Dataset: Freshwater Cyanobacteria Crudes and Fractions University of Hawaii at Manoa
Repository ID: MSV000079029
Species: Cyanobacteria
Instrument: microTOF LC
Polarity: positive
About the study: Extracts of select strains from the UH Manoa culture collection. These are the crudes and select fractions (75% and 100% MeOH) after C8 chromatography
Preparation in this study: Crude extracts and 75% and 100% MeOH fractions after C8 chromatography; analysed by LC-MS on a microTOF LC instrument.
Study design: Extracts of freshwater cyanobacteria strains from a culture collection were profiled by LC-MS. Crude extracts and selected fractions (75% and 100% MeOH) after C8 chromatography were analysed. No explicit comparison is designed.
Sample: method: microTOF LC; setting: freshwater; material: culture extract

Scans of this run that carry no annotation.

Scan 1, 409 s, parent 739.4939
285.1129(1416) 309.2391(3403) 310.2433(2139) 313.2729(2590) 325.2319(3284) 326.2401(2108) 351.1902(1355) 373.1390(1476) 431.2489(1566) 459.2599(1326) 460.2527(1416) 464.9302(7046) 465.2684(1747) 470.2420(1506) 470.7514(1597) 558.4300(1355) 559.4234(4036) 560.4296(2500) 589.3359(2410) 607.8651(1656) 610.3035(1989) 615.3583(1807) 624.3680(3464) 624.7183(1476) 624.8623(4519) 626.3817(1326) 635.8406(2048) 674.8886(2861) 675.3759(2500) 693.4436(2981) 694.4464(1626) 697.3758(1385) 703.4910(10000) 704.4905(3704) 736.9450(2590) 737.4388(2651)

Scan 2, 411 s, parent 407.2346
187.0173(2886) 197.0437(2114) 205.0366(2114) 215.0615(2717) 221.1159(1276) 222.7779(1174) 223.1989(2349) 233.0599(1812) 235.1166(2147) 272.0463(1677) 272.1307(4934) 277.1550(1309) 278.1946(2583) 283.0715(1174) 289.1436(2920) 291.1615(1276) 307.1594(4094) 308.1591(1744) 309.2333(2281) 317.7043(1174) 320.1466(1544) 325.1785(3792) 326.1631(1174) 327.1786(2047) 331.1780(1208) 340.1083(7954) 341.1283(1410) 342.1101(2551) 343.1743(10000) 344.1798(3188) 358.1190(3020) 367.1077(1677) 369.1556(1276) 374.9906(1174) 398.2349(1510) 403.2408(1208)

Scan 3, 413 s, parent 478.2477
173.0259(345) 182.0369(361) 219.0496(8100) 223.2029(2509) 224.2082(400) 225.2125(340) 228.0559(3052) 250.0536(356) 251.1977(471) 263.1208(1085) 264.1198(345) 271.1384(728) 272.1278(1096) 275.0512(761) 287.1357(394) 289.1458(2389) 290.1491(466) 293.0462(416) 307.1554(8495) 308.1621(1539) 316.1963(1583) 316.6743(466) 325.1650(10000) 326.1667(1868) 327.1681(455) 329.1486(334) 331.1670(400) 343.1772(5182) 344.1517(4066) 345.1489(597) 353.1516(383) 353.6606(312) 377.1825(449) 397.2197(3276) 397.7243(1983) 398.2259(696)

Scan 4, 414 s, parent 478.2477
184.0290(363) 201.0044(726) 219.0494(10000) 220.0528(585) 223.2039(3327) 224.2035(608) 228.0539(4173) 237.0268(504) 241.0464(719) 250.0463(860) 251.1972(897) 263.1154(912) 271.1434(838) 272.1251(1201) 275.0395(437) 289.1446(3165) 290.1504(445) 291.0310(422) 293.0539(660) 307.1536(7418) 308.1579(2306) 316.1886(726) 325.1670(9993) 326.1674(1986) 327.1722(741) 331.1773(467) 337.1633(371) 343.1765(6173) 344.1499(3780) 353.6607(363) 389.2333(467) 397.2213(3402) 397.7245(2571) 398.2230(593) 470.2407(460) 475.3228(363)

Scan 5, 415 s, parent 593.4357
189.0350(1220) 205.1920(2439) 206.0724(1006) 211.0990(1006) 223.2021(4725) 227.0319(1250) 233.1887(1373) 251.1998(2348) 259.1568(1646) 274.1236(1037) 288.1455(1067) 289.1378(1128) 316.1902(1098) 319.2286(1433) 325.2318(9911) 326.2413(2500) 334.2332(1525) 336.2023(1098) 343.1719(1708) 364.3889(1006) 369.3583(1067) 371.1982(1158) 375.2448(1037) 429.2220(1037) 432.0794(1006) 440.9225(1067) 459.2326(1281) 464.9252(2317) 465.2646(2104) 478.7516(1646) 508.7919(1128) 575.4277(2379) 589.3843(1556) 590.3790(2804) 591.3719(10000) 591.8917(2621)

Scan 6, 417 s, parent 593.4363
205.1883(1746) 212.0633(1237) 223.2011(2633) 227.1625(1681) 228.0608(1904) 235.0498(1270) 251.2022(1681) 252.2053(1237) 307.2101(1143) 309.2329(1618) 325.2339(9841) 326.2347(4506) 334.2346(1397) 350.1748(1809) 354.7192(1237) 400.7485(1491) 431.2583(1206) 438.2628(1237) 445.2835(1301) 460.6954(1333) 464.9192(1967) 465.2505(1301) 478.2447(1587) 481.2713(1237) 521.6548(1491) 535.2901(1556) 539.2023(1237) 547.3523(2761) 548.3672(1397) 559.4418(1174) 562.6881(1333) 575.4265(2603) 589.3863(2761) 590.3857(4823) 590.8570(1904) 591.3856(10000)

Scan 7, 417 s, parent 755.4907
205.1901(1221) 215.1732(908) 223.2035(1396) 224.2092(664) 227.1562(473) 233.1833(595) 234.1930(603) 251.2041(1091) 307.2224(771) 323.2112(634) 325.2346(8618) 326.2357(1565) 343.1736(786) 369.2210(764) 373.2151(489) 376.3078(481) 401.2629(481) 424.1788(389) 425.7426(397) 465.2557(443) 478.2511(817) 478.7655(687) 573.4122(641) 575.4183(4214) 576.4267(1061) 577.2214(420) 577.4354(450) 635.3601(595) 674.8682(435) 702.3787(725) 751.4719(405) 751.9825(1382) 752.4706(1443) 752.9719(847) 753.4479(1519) 755.4864(10000)

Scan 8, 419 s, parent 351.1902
153.0055(1517) 165.1190(934) 182.9928(856) 184.0809(934) 189.0437(1050) 207.0343(1323) 209.0479(1478) 220.1028(934) 227.0579(3113) 231.0452(1089) 233.0675(778) 239.2264(1129) 240.0652(1012) 240.1442(1012) 243.0573(739) 245.0670(10000) 260.1737(778) 261.1205(817) 263.0767(4084) 267.1500(778) 269.0915(1556) 281.1764(934) 285.0914(856) 293.0573(856) 300.1050(1050) 303.1939(739) 304.2938(973) 306.2317(778) 307.2003(1323) 312.2626(895) 313.2641(1168) 315.2321(856) 335.0695(778) 340.1998(817) 341.1528(778) 348.2181(817)

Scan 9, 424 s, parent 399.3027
153.1238(144) 189.0631(139) 190.9592(134) 235.0904(163) 243.1265(129) 245.0689(129) 245.1915(168) 246.0846(163) 257.1595(153) 264.1163(273) 269.9182(144) 272.1325(129) 274.1130(139) 283.1251(129) 291.1949(258) 293.1446(158) 296.2963(134) 296.9330(124) 300.0940(110) 304.0320(129) 309.1707(120) 313.2080(139) 315.2321(110) 325.1624(120) 327.2001(153) 329.1737(129) 333.1935(129) 343.1723(120) 343.2636(120) 357.1681(124) 361.0503(115) 380.3174(120) 394.2162(120) 396.3562(249) 397.2567(435) 399.3018(10000)

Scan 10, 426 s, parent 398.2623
175.0358(264) 188.1508(309) 200.1492(246) 211.0527(291) 220.0542(319) 233.2207(228) 260.1840(228) 261.1190(255) 264.0956(346) 274.0814(337) 279.2369(228) 291.1570(591) 295.1729(246) 296.2909(337) 297.1747(300) 307.1461(546) 308.1709(246) 308.7243(319) 308.9596(228) 309.1698(619) 315.1835(491) 317.1591(228) 326.1864(237) 327.1792(710) 328.1932(464) 331.2067(309) 334.2066(264) 335.2328(255) 343.1726(391) 353.2398(228) 357.2088(237) 365.2095(300) 395.2420(237) 395.3434(382) 396.3818(255) 398.2655(10000)

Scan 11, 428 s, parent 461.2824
244.1517(770) 264.0956(950) 289.8252(770) 319.8212(753) 324.8568(1451) 326.1452(788) 337.0912(788) 373.2029(932) 386.7215(1022) 393.2209(1129) 395.2167(1057) 396.8913(1272) 401.2391(1039) 403.2408(1022) 407.9137(824) 408.2485(824) 419.2329(932) 426.9140(734) 427.2433(967) 429.2454(770) 431.2449(5502) 431.9189(2221) 435.2521(770) 438.2405(932) 440.9060(753) 449.2605(1272) 453.2573(932) 454.2057(806) 457.2901(770) 458.2488(2133) 458.9263(3064) 459.3005(10000) 461.2858(8314)

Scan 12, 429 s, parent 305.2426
201.0340(505) 212.2305(783) 221.0970(505) 224.1214(606) 232.0831(202) 233.0747(1086) 246.0779(328) 246.9185(429) 265.1844(581) 292.1631(353) 305.2417(10000)

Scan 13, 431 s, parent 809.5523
205.1926(153) 215.1726(160) 223.1998(262) 251.1970(217) 287.1644(117) 325.2332(1418) 326.2402(199) 361.2086(102) 363.2282(129) 374.2987(2078) 375.3001(532) 376.3078(106) 379.2245(306) 381.2241(148) 406.2246(126) 457.2499(654) 458.2566(370) 459.3024(151) 460.2990(153) 461.2968(129) 464.9319(190) 465.2622(173) 471.2584(102) 493.2606(113) 589.3348(142) 611.4000(157) 629.4165(230) 630.4243(135) 631.4147(177) 665.8788(144) 674.8749(144) 675.8728(100) 777.4521(128) 806.4931(273) 807.4745(286) 809.5554(10000)

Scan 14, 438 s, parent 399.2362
160.0634(820) 207.9158(909) 213.1189(1287) 235.2058(1153) 242.1041(776) 255.1117(754) 263.1255(887) 264.1263(2483) 265.1222(1042) 267.0562(776) 281.0161(842) 287.1061(776) 289.1422(1064) 291.1617(9336) 292.1664(2527) 307.1553(2661) 308.1624(1396) 309.1720(10000) 310.1737(3569) 311.1797(1108) 325.1670(3770) 326.1630(2527) 327.1838(4324) 328.1894(1508) 329.1728(754) 332.2052(798) 333.1935(754) 343.1746(7759) 355.2838(798) 357.2209(754) 367.2108(1131) 381.2181(1020) 389.2255(998) 390.0579(798) 396.3600(754) 397.3582(820)

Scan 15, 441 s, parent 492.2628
219.0490(4216) 220.0517(897) 223.2032(1311) 241.0480(854) 250.0428(1752) 251.2303(1239) 262.0192(826) 271.1287(769) 277.1345(3491) 286.1421(1196) 289.1537(1097) 307.1558(7236) 321.1478(1282) 325.1640(7676) 330.2083(2764) 330.6545(1140) 331.2067(769) 335.1845(4614) 336.1841(1125) 337.1573(826) 343.1769(7876) 344.1533(3362) 353.1989(8706) 354.1981(2820) 358.1599(10000) 358.6597(3247) 359.1591(1339) 371.2068(9731) 372.2104(2422) 405.9334(798) 411.2379(5640) 411.7394(4473) 412.2301(983) 435.2388(826) 470.2455(1296) 489.3037(1396)

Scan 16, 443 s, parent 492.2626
207.0618(758) 219.0477(2080) 223.2062(832) 235.1154(936) 237.0869(787) 241.0430(3269) 243.1192(847) 250.0500(2437) 251.2285(906) 261.0302(803) 261.2180(862) 272.1262(1382) 277.1318(1500) 279.2324(1396) 286.1329(876) 307.1561(2764) 308.1586(862) 325.1647(3552) 326.1638(981) 330.2090(2229) 335.1822(3240) 337.1612(773) 339.2107(1159) 339.7191(832) 343.1747(8691) 353.2007(4399) 354.2011(1694) 358.1605(10000) 358.6677(2542) 359.1588(1456) 367.1671(1010) 371.2067(5854) 411.2367(3210) 411.7362(2869) 412.2460(1159) 473.2997(1129)

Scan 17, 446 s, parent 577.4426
223.2023(3203) 224.2063(951) 225.2107(415) 233.1790(1038) 235.1988(557) 248.1019(612) 251.1976(1661) 287.0569(404) 307.1518(601) 309.2382(10000) 310.2387(1136) 313.2708(677) 325.2312(3726) 326.2333(1038) 334.2368(1968) 335.2383(677) 352.2440(1584) 353.2542(547) 377.1911(437) 393.2296(415) 405.2915(656) 406.1946(557) 422.2749(481) 472.3018(459) 473.8546(415) 475.3267(492) 476.3007(437) 536.8917(404) 541.2875(415) 547.0720(426) 559.4184(1432) 560.4330(754) 564.7616(470) 569.6501(404) 574.3862(634) 575.3759(1071)

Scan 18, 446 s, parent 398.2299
191.0562(385) 203.0182(279) 223.2062(332) 235.1141(266) 251.1940(305) 253.1420(392) 259.1978(232) 263.1318(259) 268.0990(232) 271.1363(942) 272.1277(663) 281.1443(232) 289.1450(1958) 290.1462(385) 291.1501(690) 299.1707(259) 307.1540(6123) 308.1644(1002) 309.1657(591) 310.1714(279) 323.1555(226) 325.0273(272) 325.1666(10000) 326.1637(1891) 327.1798(332) 329.1524(292) 329.7003(292) 330.1616(252) 331.1689(232) 343.1781(6733) 344.1819(1414) 356.3419(239) 378.7774(252) 380.1989(239) 389.2242(903) 389.7294(285)

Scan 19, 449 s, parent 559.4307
205.1948(2106) 223.0444(1417) 223.1110(1336) 243.2064(1660) 277.1366(1903) 287.1725(1417) 288.0049(1336) 291.1103(1944) 307.1561(3482) 309.2212(1700) 314.1240(1417) 315.1642(1458) 325.1655(4575) 342.0600(1377) 343.1704(5788) 344.1784(1903) 373.7202(1620) 380.7277(1296) 389.2259(3969) 389.7221(3482) 397.2125(1579) 398.2382(4778) 399.7410(1336) 418.1872(1458) 450.2880(1377) 461.3646(1579) 487.3961(1377) 489.3120(1660) 525.3720(3319) 539.3464(1539) 547.3405(1579) 556.4166(10000) 557.1506(1417) 557.3182(6965) 557.5692(1741) 557.6877(1417)

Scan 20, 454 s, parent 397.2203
223.1999(2537) 224.2019(518) 231.1227(225) 251.1972(489) 253.1490(216) 263.1211(206) 271.1350(1251) 272.1292(254) 273.1380(288) 283.1556(206) 289.1461(2214) 290.1458(772) 291.1496(240) 299.1561(403) 303.1130(206) 307.1541(5601) 308.1585(762) 309.1723(302) 316.1854(590) 316.6999(264) 317.1664(206) 325.1655(10000) 326.1700(1630) 327.1770(220) 343.1763(5381) 344.1805(1179) 345.1945(355) 366.1799(259) 381.2379(249)

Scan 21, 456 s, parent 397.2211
223.2021(1830) 224.2061(266) 231.1243(301) 235.1230(213) 251.1992(338) 253.1436(220) 271.1336(754) 272.1283(391) 289.1443(2712) 290.1510(604) 307.1541(5723) 308.1613(1208) 316.1935(218) 325.1656(10000) 326.1682(1785) 327.1684(258) 343.1759(4404) 344.1779(930) 345.1801(343)

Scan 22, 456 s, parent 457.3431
196.0401(136) 240.1245(141) 271.1374(136) 283.1645(146) 287.1401(136) 290.1400(163) 291.0854(136) 293.1299(174) 295.2986(146) 305.1506(146) 305.6853(174) 313.2726(157) 317.2273(136) 326.8360(233) 327.1782(130) 333.1586(130) 335.1161(141) 344.1855(141) 346.7328(157) 351.2222(130) 353.0764(157) 357.1732(125) 373.1536(125) 375.2375(125) 391.2097(163) 398.2188(141) 413.2742(260) 417.2148(130) 423.3915(136) 432.2418(130) 441.2299(136) 441.2516(130) 444.2752(130) 452.9703(152) 454.2737(179) 457.3430(10000)

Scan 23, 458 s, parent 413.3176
148.1093(81) 206.0907(127) 208.0537(154) 219.0921(85) 224.0928(93) 245.0889(89) 251.2546(97) 255.0682(139) 273.1219(97) 274.0392(135) 276.9594(104) 287.1509(108) 289.1636(85) 300.2707(120) 307.1471(124) 308.3437(112) 325.2154(116) 327.1209(108) 328.1511(131) 330.7196(100) 338.2039(135) 342.0977(266) 344.1027(77) 346.1989(85) 349.2300(85) 351.1864(100) 367.2053(93) 368.0731(81) 370.1183(85) 388.6670(93) 393.2043(104) 396.2819(112) 404.2527(100) 407.1931(112) 411.3085(143) 413.3195(10000)

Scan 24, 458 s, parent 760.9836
205.1907(1672) 206.1947(1324) 207.1985(669) 215.1726(1017) 223.2024(2893) 224.2030(2218) 225.2130(669) 227.1569(560) 228.1691(505) 233.1850(1693) 234.1882(1857) 251.2005(1078) 252.2002(744) 253.2033(723) 307.2213(553) 313.2700(1126) 325.2332(9019) 326.2369(10000) 327.2385(6162) 328.2363(792) 397.2189(1024) 561.4556(485) 564.4937(901) 575.4288(1379) 576.4278(5571) 577.4308(5195) 578.4293(1761) 579.4541(792) 591.4878(1761) 594.4360(621) 595.4455(867) 757.4346(731) 758.4752(1617) 758.9882(935) 759.4631(1304) 760.9861(7559)

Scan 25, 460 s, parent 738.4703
205.1898(579) 223.2061(795) 224.1978(324) 227.1641(370) 235.1978(347) 251.1955(663) 309.2386(1721) 313.2700(355) 319.1643(378) 325.2328(4590) 326.2317(332) 327.1995(355) 343.1860(602) 371.2105(347) 397.2258(1652) 397.7172(494) 398.2227(432) 412.9908(355) 429.2485(509) 513.3238(1350) 514.3360(479) 515.3351(455) 546.6099(370) 559.4326(1011) 560.4283(555) 563.4779(393) 575.4278(1266) 577.4290(555) 634.7320(339) 683.4095(393) 719.4682(463) 732.7977(401) 735.5029(964) 735.9691(733) 736.4809(2161) 738.4725(10000)

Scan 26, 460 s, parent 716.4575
167.0661(81) 200.0951(69) 235.0983(73) 235.2011(77) 285.1667(71) 300.2265(134) 313.2705(142) 343.1765(101) 345.1703(77) 397.2264(233) 398.2156(103) 411.3585(71) 413.3339(75) 419.2176(69) 442.7046(71) 458.2359(75) 473.3254(91) 474.7709(75) 484.2769(85) 583.9797(75) 595.2325(95) 619.9476(71) 647.2071(95) 658.2325(73) 702.5052(79) 712.7877(227) 713.4397(456) 713.7839(412) 713.9404(175) 714.1070(69) 714.2456(107) 714.4414(357) 714.9515(152) 716.4567(10000)

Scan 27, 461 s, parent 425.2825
188.9824(439) 214.0452(457) 219.1959(622) 236.0622(658) 270.2220(439) 272.1220(530) 279.2450(421) 284.2418(622) 285.1667(530) 294.7074(750) 297.1857(530) 299.1561(421) 316.2289(658) 316.7236(567) 325.1697(493) 337.1497(421) 341.6947(530) 348.0382(658) 348.1825(622) 348.3609(439) 359.7555(493) 363.3311(530) 374.0900(658) 376.2137(421) 380.1682(421) 382.3589(439) 390.3229(493) 393.7607(603) 397.7172(622) 399.7283(731) 401.7190(676) 404.7527(493) 405.2587(475) 423.2429(1060) 423.3774(512) 425.2830(10000)

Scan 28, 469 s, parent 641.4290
234.0837(96) 288.1366(105) 313.1982(56) 325.1823(53) 326.1013(79) 375.2375(80) 404.7271(52) 467.3690(62) 504.8093(54) 505.3154(63) 592.8636(75) 594.3832(57) 603.3766(94) 606.3892(617) 606.8898(379) 607.3906(195) 607.8879(110) 608.3681(68) 612.0213(53) 614.3723(184) 614.8701(360) 615.3629(107) 615.8809(133) 616.3630(86) 623.3552(62) 624.4665(56) 625.4651(53) 631.3639(73) 637.4100(88) 638.4213(204) 638.9054(104) 639.1480(112) 639.4135(135) 639.7985(53) 641.4307(10000)

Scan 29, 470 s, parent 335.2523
159.1132(1259) 235.0936(464) 238.1136(1126) 240.2628(795) 241.2618(1523) 244.0919(1920) 251.1536(1060) 256.1281(530) 277.0125(1854) 284.1773(994) 286.9781(1788) 287.1509(861) 288.2321(861) 290.1400(1854) 291.8954(1259) 292.2067(1259) 314.2031(2318) 321.1449(927) 325.1841(2781) 329.1565(994) 331.2067(1655) 332.0193(1192) 332.3141(2981) 333.2866(5894) 335.2504(10000)

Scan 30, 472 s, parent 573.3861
194.0992(1489) 213.0764(1392) 270.0544(1165) 289.1556(1554) 333.1835(2751) 334.2346(2979) 352.2385(3657) 356.1494(1230) 375.1923(1262) 377.2164(1521) 413.2742(1619) 421.2381(1877) 471.3290(1392) 487.7480(1198) 494.2880(1198) 506.3792(1456) 511.2803(1230) 549.3257(1489) 560.3920(1683) 564.4284(1165) 569.3333(3108) 569.8507(5146) 570.3578(10000) 570.8577(3625) 571.3509(7153) 571.6907(2297) 573.3812(4563)

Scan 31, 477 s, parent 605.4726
149.1273(2551) 205.1982(2246) 213.1078(2041) 214.0781(1837) 218.0648(1837) 233.1915(2092) 245.2325(1837) 273.1111(1837) 276.1251(1889) 279.1124(1837) 279.2312(3828) 280.2258(1939) 282.1499(2041) 303.1672(1990) 309.2351(4184) 325.2328(3930) 326.2477(2143) 337.2662(9643) 338.2720(5102) 353.2617(5459) 356.1735(1889) 371.2174(2143) 434.9064(1889) 440.7352(1990) 497.3255(2449) 561.3627(2398) 569.3459(2756) 570.4468(2041) 585.4482(2705) 587.4560(10000) 588.4578(5207) 601.1237(2246) 602.3771(4236) 603.2698(3777) 603.4198(6633) 603.7611(4031)

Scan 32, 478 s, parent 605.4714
183.0790(1135) 206.0083(1226) 275.1483(1165) 286.6866(1533) 289.1812(1165) 295.2110(1104) 303.1514(1319) 306.1483(1104) 309.2227(1871) 312.1073(1441) 315.1254(1196) 324.1171(1165) 325.2279(1933) 326.2370(1257) 337.2618(3957) 339.2129(1288) 352.2085(2239) 352.7311(1779) 353.2621(2576) 354.2638(1319) 408.8026(1104) 432.7687(1226) 434.4944(1319) 463.7791(1043) 493.9904(1319) 532.8375(1104) 587.4552(4969) 588.3393(1226) 588.4679(1288) 600.8758(1380) 601.3894(1350) 602.0295(1226) 602.4053(1779) 602.5802(1073) 602.8463(1748) 603.4296(10000)

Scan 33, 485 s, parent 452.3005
161.0650(123) 230.0676(103) 262.1397(103) 265.1357(97) 271.1449(113) 274.1553(110) 277.0932(119) 293.1009(119) 295.1512(113) 303.1051(93) 308.1534(100) 315.1494(103) 337.1965(97) 347.1774(164) 351.1386(116) 353.2201(142) 361.2442(110) 364.3768(129) 378.3310(93) 391.1466(97) 398.7730(110) 410.2344(152) 424.2314(103) 427.7749(258) 449.2914(2578) 449.7861(1647) 450.2899(261) 450.3908(287) 452.2985(10000)

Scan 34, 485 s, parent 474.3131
233.1429(191) 235.0838(191) 243.2064(210) 248.2325(220) 251.0829(220) 269.1542(191) 283.1466(249) 294.1823(191) 315.1416(210) 318.2272(316) 319.2286(191) 322.9753(249) 324.1793(229) 336.1555(201) 341.1764(220) 344.6824(430) 349.1823(201) 353.2081(220) 388.3528(220) 396.2312(287) 408.3387(220) 411.1516(277) 428.4301(220) 429.2268(268) 431.2715(239) 439.3311(201) 448.3288(191) 454.3334(239) 456.9678(402) 458.4270(229) 471.3024(1357) 471.8032(593) 472.1857(277) 472.3716(392) 474.3127(10000)

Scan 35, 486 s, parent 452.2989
183.0704(385) 190.0442(333) 201.1063(359) 203.1091(615) 219.0827(423) 224.1119(282) 233.1167(333) 261.1102(410) 278.2020(397) 279.2130(397) 287.8859(410) 291.1833(948) 292.1849(474) 309.1949(308) 315.1530(346) 317.2046(449) 326.2370(282) 343.1788(282) 346.3650(385) 347.3741(308) 353.1962(795) 372.2061(346) 376.3992(308) 377.3892(282) 390.2017(295) 395.1914(320) 423.3390(295) 427.2697(461) 428.7864(449) 430.7686(359) 433.3391(410) 449.3125(3076) 449.8072(705) 450.3768(743) 452.2983(10000)

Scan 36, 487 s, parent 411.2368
153.1239(723) 181.0892(806) 191.0562(909) 193.0792(661) 213.1415(764) 214.1105(1632) 261.1361(682) 273.0972(744) 274.0392(703) 278.1827(1694) 279.2189(1033) 286.1422(682) 288.1672(723) 291.1072(703) 306.1536(889) 307.1552(2788) 308.1633(1384) 311.6659(950) 325.1621(6177) 326.1683(2396) 330.2224(1178) 330.7081(1364) 331.2067(868) 335.1835(1963) 337.1965(868) 340.1022(1880) 341.1113(971) 343.1761(10000) 344.1760(3823) 345.1834(1033) 353.1954(4297) 354.1964(2749) 358.1130(682) 371.2068(7417) 372.2056(1901) 409.3062(764)

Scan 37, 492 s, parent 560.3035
169.0162(641) 215.1693(510) 217.0494(641) 234.0489(685) 241.0539(568) 247.0488(525) 249.1070(510) 270.0753(525) 291.1895(10000) 292.1942(1968) 293.0539(671) 293.1882(583) 294.1991(554) 307.0850(700) 307.1907(568) 309.2135(525) 313.2685(1575) 325.1585(933) 325.2406(525) 329.0793(1370) 330.2098(554) 344.1808(729) 345.1751(904) 366.1746(598) 390.1891(787) 426.1977(5350) 426.6922(3032) 427.1896(729) 432.1855(700) 435.1989(539) 539.3293(744) 543.4264(875) 551.1051(554) 557.3874(2989) 558.3985(2332) 558.5900(656)

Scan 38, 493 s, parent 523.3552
241.1460(80) 262.1104(51) 263.0917(53) 267.1143(65) 313.2683(78) 320.1291(61) 326.2600(65) 326.9743(65) 334.2299(53) 343.2519(51) 348.2181(69) 349.2439(73) 362.2521(90) 366.1555(51) 369.2236(57) 373.2275(59) 387.2356(53) 443.7917(63) 446.2795(59) 452.4070(73) 453.2010(63) 459.3583(51) 460.3398(88) 465.3867(55) 483.2674(63) 488.3584(65) 493.2540(55) 497.3682(55) 503.8075(69) 506.4222(53) 520.3614(69) 520.5169(118) 521.3411(1465) 523.3552(10000)

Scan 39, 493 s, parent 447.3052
164.0559(1311) 170.0122(1311) 182.1057(1165) 195.0150(1165) 221.1159(970) 221.9699(1747) 233.1039(873) 239.1278(1116) 245.1887(1068) 249.0567(1068) 259.1260(1214) 273.1219(1165) 280.1618(1068) 285.1560(970) 286.1795(1116) 291.1864(2329) 292.1926(1941) 303.0052(970) 313.1418(1262) 341.1293(1311) 342.2251(1019) 343.1810(1019) 359.2357(1019) 360.2151(1311) 371.2105(1359) 376.0530(1311) 376.3126(1262) 403.2710(2039) 411.2033(922) 416.1431(1311) 421.3085(2039) 427.3620(2475) 428.3509(1068) 429.3542(1068) 444.4478(4078) 445.3170(10000)

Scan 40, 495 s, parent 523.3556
198.0983(321) 207.1261(299) 211.1361(299) 223.1967(354) 237.1211(276) 249.1372(321) 258.1418(332) 266.1507(321) 268.1094(365) 291.2017(387) 307.1737(288) 309.1725(299) 316.1722(354) 337.1848(487) 339.7297(420) 353.2680(321) 371.1983(310) 376.2879(299) 377.2406(288) 389.2578(310) 390.2646(321) 433.2861(354) 438.3029(299) 458.4134(365) 476.2583(321) 481.2935(376) 482.2590(354) 486.2990(343) 489.3120(354) 493.3253(620) 503.2957(387) 507.2880(299) 519.3466(531) 520.3594(686) 521.3425(1858) 523.3538(10000)
